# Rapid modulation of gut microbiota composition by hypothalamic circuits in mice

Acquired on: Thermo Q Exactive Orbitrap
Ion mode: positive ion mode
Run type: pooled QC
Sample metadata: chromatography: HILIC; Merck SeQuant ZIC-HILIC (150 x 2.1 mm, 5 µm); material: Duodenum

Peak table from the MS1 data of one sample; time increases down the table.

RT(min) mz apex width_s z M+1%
17.78 126.091 5.1e4 409 - -
17.83 133.032 1.3e5 68 - -
17.83 265.090 9.7e4 23 - -
17.83 278.128 9.0e4 36 - -
17.83 91.052 6.9e4 125 - -
17.83 304.161 6.7e4 16 - -
17.89 331.197 2.1e5 19 - -
17.89 152.126 1.1e5 10 - -
17.89 138.102 6.2e4 23 - -
17.89 172.133 5.7e4 244 - -
17.94 513.309 1.5e5 16 2 57
17.94 132.097 8.8e4 39 - -
17.94 268.138 7.3e4 13 - -
17.94 115.063 7.1e4 202 - -
18.00 167.118 1.6e5 23 - -
18.00 173.165 1.1e5 13 - -
18.00 344.156 4.8e4 13 - -
18.05 84.057 3.5e5 16 - -
18.05 302.243 2.9e5 16 1 17
18.05 319.197 2.5e5 13 1 14
18.05 317.193 1.1e5 13 - -
18.05 365.239 7.8e4 13 - -
18.10 123.055 6.8e5 13 - -
18.10 141.113 6.7e5 77 - -
18.10 298.148 1.9e5 13 - -
18.10 275.171 1.6e5 16 - -
18.10 333.188 1.4e5 13 - -
18.10 287.244 1.3e5 13 - -
18.10 79.021 5.9e4 495 - -
18.16 349.208 6.2e5 16 1 13
18.16 232.140 5.6e5 16 1 11
18.16 371.190 1.1e5 13 - -
18.21 79.990 6.9e5 64 - -
18.21 170.165 4.0e5 16 1 11
18.21 84.057 3.6e5 19 - -
18.21 305.182 2.9e5 13 1 10
18.21 199.143 1.7e5 16 - -
18.21 83.041 1.2e5 29 - -
18.21 202.191 1.1e5 16 - -
18.21 327.163 6.0e4 26 - -
18.21 190.131 5.0e4 13 - -
18.26 83.081 1.2e5 32 - -
18.26 347.203 1.1e5 22 - -
18.26 332.192 8.4e4 22 - -
18.32 240.132 2.1e5 16 - -
18.32 145.145 5.3e4 13 - -
18.37 123.055 7.2e5 13 - -
18.37 289.162 3.8e5 16 - -
18.37 61.040 2.7e5 97 - -
18.37 185.165 6.5e4 13 - -
18.42 303.177 2.9e5 16 - -
18.42 139.098 1.6e5 10 - -
18.42 363.198 1.3e5 13 - -
18.42 526.361 6.5e4 26 2 50
18.48 161.128 1.6e6 16 1 6
18.48 291.185 3.4e5 16 - -
18.48 270.142 3.2e5 16 - -
18.48 144.102 2.4e5 16 - -
18.48 66.034 2.0e5 109 - -
18.48 83.080 1.2e5 83 - -
18.48 169.143 8.5e4 10 - -
18.48 292.124 6.2e4 13 - -
18.53 88.076 1.4e6 87 - -
18.53 204.134 5.6e5 16 1 9
18.53 84.057 3.4e5 22 - -
18.53 226.116 9.7e4 13 - -
18.53 130.123 4.8e4 271 - -
18.58 262.151 1.7e6 16 1 9
18.58 139.098 4.1e5 16 - -
18.58 69.045 2.8e5 168 - -
18.58 319.172 9.0e4 16 - -
18.58 572.242 8.1e4 22 - -
18.58 346.208 6.4e4 16 - -
18.64 246.156 8.6e5 13 - -
18.64 141.113 6.0e5 19 - -
18.64 284.133 1.6e5 19 - -
18.64 314.145 6.5e4 29 - -
18.69 258.110 1.1e5 13 - -
18.69 160.133 9.0e4 16 - -
18.74 206.152 2.9e5 22 2 24
18.74 261.155 2.0e5 16 1 14
18.74 283.137 5.6e4 16 - -
18.74 335.192 5.6e4 26 - -
18.74 341.156 5.2e4 32 - -
18.80 218.150 5.2e5 16 1 8
18.80 275.171 2.1e5 13 - -
18.80 297.153 7.3e4 13 - -
18.80 318.177 5.8e4 13 - -
18.80 202.191 5.0e4 32 - -
18.85 83.041 8.7e4 13 - -
18.85 376.219 6.7e4 19 - -
18.90 175.144 8.9e4 19 - -
18.90 246.181 8.3e4 16 - -
18.96 234.145 7.7e5 16 1 9
18.96 256.126 1.7e5 16 - -
18.96 291.166 5.2e4 13 - -
19.01 130.134 9.6e4 13 - -
19.01 91.095 6.0e4 228 - -
19.01 132.107 5.5e4 29 - -
19.06 84.057 3.4e5 29 - -
19.06 60.081 2.9e5 177 - -
19.06 110.060 1.3e5 181 - -
19.12 156.149 1.5e5 16 - -
19.17 88.076 1.6e6 51 - -
19.17 141.113 7.1e5 100 - -
19.17 173.078 3.2e5 319 - -
19.17 151.096 2.8e5 538 - -
19.17 194.118 2.0e5 898 - -
19.17 146.118 7.3e4 177 - -
19.17 156.113 5.2e4 45 - -
19.22 90.091 1.1e6 109 - -
19.22 109.076 1.2e5 19 - -
19.22 175.954 6.0e4 167 - -
19.33 62.060 2.6e5 112 - -
19.33 87.055 1.7e5 157 - -
19.38 144.150 9.2e4 16 - -
19.38 142.939 4.9e4 174 - -
19.49 171.149 6.6e5 595 1 9
19.54 110.060 1.2e5 26 - -
19.54 161.165 1.1e5 16 - -
19.54 246.181 6.6e4 16 - -
19.54 208.918 6.0e4 80 - -
19.71 83.058 3.4e5 80 - -
19.71 83.040 1.4e5 55 - -
19.76 123.055 7.1e5 106 - -
19.76 148.993 3.1e5 96 - -
19.76 89.079 8.2e4 241 - -
19.76 190.126 7.2e4 696 - -
19.76 121.974 5.5e4 93 - -
19.76 82.945 4.8e4 116 - -
19.82 131.129 1.6e6 16 1 5
19.82 138.091 5.5e5 19 - -
19.82 69.045 3.2e5 273 - -
19.82 121.065 3.1e5 16 - -
19.82 126.055 3.0e5 13 - -
19.82 127.087 3.0e5 29 - -
19.82 113.071 2.9e5 29 - -
19.82 162.076 2.9e5 23 - -
19.82 76.076 2.3e5 396 - -
19.82 125.071 2.3e5 199 - -
19.82 140.082 1.9e5 16 - -
19.82 103.087 1.8e5 16 - -
19.82 111.055 1.7e5 490 - -
19.82 128.082 1.7e5 26 - -
19.82 126.066 1.6e5 35 - -
19.82 89.071 1.5e5 52 - -
19.82 97.076 1.5e5 116 - -
19.82 141.102 1.4e5 29 - -
19.82 122.071 1.3e5 26 - -
19.82 73.076 1.3e5 16 - -
19.82 99.055 1.2e5 154 - -
19.82 130.097 1.2e5 16 - -
19.82 154.097 1.1e5 16 - -
19.82 98.060 1.0e5 19 - -
19.82 92.071 9.7e4 13 - -
19.82 164.092 9.4e4 26 - -
19.82 139.087 8.9e4 203 - -
19.82 111.091 8.8e4 260 - -
19.82 125.107 8.4e4 200 - -
19.82 143.118 7.7e4 23 - -
19.82 98.071 7.7e4 29 - -
19.82 141.066 7.4e4 232 - -
19.82 168.113 6.6e4 13 - -
19.82 106.086 6.5e4 19 - -
19.82 148.097 6.4e4 315 - -
19.82 99.092 5.7e4 39 - -
19.82 166.097 5.7e4 26 - -
19.82 152.082 5.6e4 55 - -
19.82 144.081 5.2e4 26 - -
19.82 137.071 5.0e4 55 - -
19.82 119.082 4.7e4 35 - -
19.82 172.108 4.6e4 26 - -
19.87 124.100 4.1e5 19 - -
19.87 75.055 2.2e5 231 - -
19.87 157.097 8.8e4 29 - -
19.87 155.081 5.5e4 71 - -
19.87 132.107 5.3e4 45 - -
19.87 85.076 4.8e4 42 - -
19.92 107.967 8.1e5 112 - -
19.92 61.040 2.8e5 87 - -
19.92 60.045 1.9e5 93 - -
19.92 136.062 1.6e5 103 - -
19.92 132.066 1.5e5 35 - -
19.92 192.944 1.4e5 93 - -
19.92 142.948 1.2e5 161 - -
19.92 165.925 9.0e4 84 - -
19.92 150.076 8.9e4 26 - -
19.92 180.087 7.9e4 48 - -
19.92 132.097 6.1e4 48 - -
19.98 60.081 3.0e5 190 1 7
19.98 83.081 1.2e5 55 - -
19.98 135.003 5.1e4 116 - -
20.03 123.941 1.9e5 109 - -
20.03 134.069 1.1e5 16 - -
20.03 136.087 8.6e4 29 - -
20.08 84.057 3.8e5 26 1 6
20.14 188.176 1.4e6 19 1 11
20.14 103.123 1.8e5 19 - -
20.19 76.039 7.8e5 54 - -
20.40 159.149 2.8e5 16 - -
20.40 168.123 2.5e5 667 - -
20.40 61.040 2.4e5 61 - -
20.40 66.034 2.1e5 167 - -
20.40 60.045 1.9e5 26 - -
20.40 158.096 1.6e5 564 - -
20.40 181.988 1.4e5 26 - -
20.45 90.091 1.0e6 325 - -
20.45 181.028 8.1e5 38 - -
20.45 122.084 7.4e5 45 - -
20.45 208.039 6.3e5 38 - -
20.45 225.029 4.4e5 42 1 6
20.45 193.974 3.4e5 38 - -
20.45 184.003 3.1e5 38 - -
20.45 125.986 3.0e5 38 - -
20.45 96.044 2.2e5 505 - -
20.45 123.085 1.8e5 599 - -
20.45 142.097 1.5e5 19 - -
20.45 134.063 1.5e5 135 - -
20.45 110.060 1.4e5 54 - -
20.45 186.019 1.3e5 35 - -
20.45 136.062 1.3e5 180 - -
20.45 296.970 1.1e5 29 - -
20.45 139.018 8.8e4 42 - -
20.45 238.099 8.8e4 215 - -
20.45 312.943 8.7e4 35 - -
20.45 171.006 8.6e4 35 - -
20.45 186.007 8.6e4 38 - -
20.45 268.980 8.3e4 64 - -
20.45 220.934 7.8e4 42 - -
20.45 140.001 7.5e4 38 - -
20.45 125.107 7.4e4 364 - -
20.45 251.990 6.7e4 54 - -
20.45 313.960 6.0e4 32 - -
20.45 213.018 6.0e4 42 - -
20.45 222.055 5.8e4 42 - -
20.45 136.076 5.4e4 518 - -
20.45 132.108 5.4e4 16 - -
20.51 122.547 1.1e5 38 - -
20.62 129.139 1.3e5 19 - -
20.62 210.964 9.8e4 58 - -
20.62 209.043 4.7e4 32 - -
20.67 141.113 4.8e5 13 - -
20.67 102.034 1.6e5 42 - -
20.67 82.053 4.9e4 26 - -
20.72 83.081 1.2e5 58 - -
20.72 182.032 5.5e4 38 - -
20.78 60.045 1.8e5 26 - -
20.78 61.029 1.5e5 589 - -
20.78 110.060 1.4e5 13 - -
20.83 241.961 5.1e4 67 - -
20.88 155.093 9.2e4 22 - -
21.10 123.055 6.2e5 100 - -
21.10 122.084 5.6e5 19 - -
21.10 141.113 5.3e5 42 - -
21.10 60.045 1.8e5 19 - -
21.10 97.040 8.3e4 692 - -
21.26 83.081 1.2e5 39 - -
21.31 110.060 1.2e5 48 - -
21.69 72.081 1.1e6 13 - -
21.80 174.085 5.4e4 19 - -
21.80 111.092 5.3e4 203 - -
21.85 79.990 4.7e5 29 - -
21.85 84.057 3.6e5 42 - -
21.85 60.045 2.0e5 23 - -
21.85 73.084 7.3e4 19 - -
21.90 88.076 1.3e6 45 - -
21.90 61.040 2.5e5 45 - -
21.90 110.060 1.1e5 26 - -
21.96 94.053 3.3e5 58 - -
22.01 124.100 2.1e5 164 - -
22.12 141.113 5.0e5 87 - -
22.12 83.040 1.3e5 42 - -
22.12 83.081 9.9e4 36 - -
22.39 116.071 1.6e6 200 - -
22.39 79.990 4.9e5 32 - -
22.39 174.135 1.3e5 16 - -
22.44 150.058 6.6e5 100 - -
22.44 84.057 3.7e5 32 - -
22.44 94.053 3.4e5 48 - -
22.44 60.045 2.0e5 42 - -
22.55 110.060 1.2e5 35 - -
22.65 83.040 1.3e5 61 - -
22.71 88.076 1.3e6 32 - -
22.71 122.084 4.2e5 29 - -
22.71 60.081 2.7e5 51 - -
22.71 134.063 1.4e5 16 - -
22.71 201.991 7.9e4 148 - -
22.71 226.936 5.4e4 158 - -
22.71 155.974 5.0e4 126 - -
22.71 223.962 4.6e4 145 - -
22.76 197.001 5.9e5 171 - -
22.76 79.990 5.1e5 19 - -
22.76 230.915 4.9e4 148 - -
22.76 250.972 4.7e4 74 - -
22.81 84.057 3.3e5 10 - -
22.81 132.987 4.8e4 158 - -
22.87 183.989 9.3e4 110 - -
22.92 82.048 5.4e5 19 - -
22.92 209.946 2.0e5 129 - -
22.92 60.045 1.6e5 16 - -
22.92 76.076 1.4e5 35 - -
22.92 134.063 1.2e5 13 - -
22.92 154.990 8.2e4 113 - -
22.92 103.955 7.1e4 567 - -
22.92 240.944 4.8e4 116 - -
23.24 208.918 8.6e4 142 - -
23.30 107.967 1.0e6 158 - -
23.30 82.048 5.7e5 16 - -
23.30 123.055 5.5e5 20 - -
23.30 141.113 4.6e5 13 - -
23.30 192.944 2.1e5 151 - -
23.30 165.925 1.1e5 155 - -
23.30 136.062 9.2e4 65 - -
23.30 142.948 8.9e4 167 - -
23.35 148.993 3.7e5 158 - -
23.35 123.941 2.3e5 155 - -
23.35 90.977 1.4e5 332 - -
23.35 158.964 7.5e4 161 - -
23.35 175.954 7.4e4 129 - -
23.35 277.922 5.8e4 42 - -
23.35 250.903 5.0e4 103 - -
23.51 79.990 5.2e5 61 - -
23.51 76.039 4.4e5 32 - -
23.51 84.057 3.4e5 26 - -
23.51 61.040 2.3e5 36 - -
23.51 66.034 2.0e5 90 - -
23.51 60.045 1.9e5 42 - -
23.57 88.076 1.3e6 42 - -
23.68 140.996 6.4e4 42 - -
23.73 199.001 7.4e5 45 1 6
23.73 226.012 6.5e5 45 1 8
23.73 139.988 6.1e5 45 - -
23.73 150.058 4.3e5 32 - -
23.73 181.014 2.7e5 48 1 7
23.73 141.983 2.2e5 45 - -
23.73 203.971 1.3e5 48 - -
23.73 188.978 1.0e5 35 - -
23.73 131.533 9.1e4 32 - -
23.73 211.946 8.9e4 52 - -
23.73 111.020 8.6e4 35 - -
23.73 182.022 8.5e4 42 - -
23.73 244.997 6.6e4 74 - -
23.73 217.979 6.5e4 52 - -
23.73 330.915 5.4e4 39 - -
23.73 332.917 5.3e4 35 - -
23.78 201.976 3.1e5 48 - -
23.78 243.002 1.5e5 77 - -
23.78 61.029 1.3e5 241 - -
23.78 83.080 1.2e5 39 - -
23.78 215.984 1.1e5 48 - -
23.78 143.958 7.7e4 39 - -
23.78 174.957 5.7e4 61 - -
23.84 60.081 2.6e5 68 - -
23.84 110.060 1.3e5 119 - -
23.89 83.058 2.9e5 29 - -
23.94 118.086 1.3e6 68 - -
23.94 74.060 7.2e5 68 - -
23.94 123.055 5.4e5 35 - -
23.94 61.040 2.1e5 13 - -
24.00 141.113 5.1e5 45 - -
24.00 84.057 3.6e5 13 - -
24.00 69.045 2.3e5 97 - -
24.00 134.063 1.3e5 74 1 10
24.05 83.081 1.2e5 26 - -
24.05 75.092 6.2e4 39 - -
24.10 88.076 1.3e6 71 - -
24.10 76.039 3.9e5 39 - -
24.10 66.034 2.0e5 52 - -
24.10 60.045 1.9e5 26 - -
24.10 82.053 4.8e4 77 - -
24.32 83.040 1.2e5 23 - -
24.32 83.081 6.8e4 29 - -
24.37 84.057 3.2e5 19 - -
24.43 141.113 4.7e5 71 - -
24.43 150.058 3.8e5 26 - -
24.43 61.040 2.0e5 26 - -
24.43 134.063 1.3e5 48 - -
24.48 83.063 3.0e5 23 - -
24.48 83.040 1.3e5 29 - -
24.48 83.080 1.2e5 36 - -
24.54 84.057 3.8e5 29 - -
24.59 60.045 1.8e5 26 - -
24.64 123.055 4.5e5 29 - -
24.86 79.990 4.8e5 13 - -
24.86 225.207 9.6e4 74 - -
24.86 110.060 9.5e4 22 - -
24.91 88.076 1.0e6 16 - -
24.91 79.029 4.8e5 306 - -
24.91 76.039 3.9e5 58 - -
24.91 66.034 2.1e5 58 - -
24.96 82.048 7.0e5 55 - -
24.96 84.081 2.2e5 39 - -
25.12 60.045 2.1e5 19 - -
25.18 83.040 1.4e5 32 - -
25.28 88.076 9.0e5 22 - -
25.28 61.040 2.1e5 13 - -
25.34 74.060 1.5e6 22 1 3
25.34 116.071 1.3e6 19 - -
25.34 150.058 5.3e5 61 - -
25.34 123.055 5.1e5 26 - -
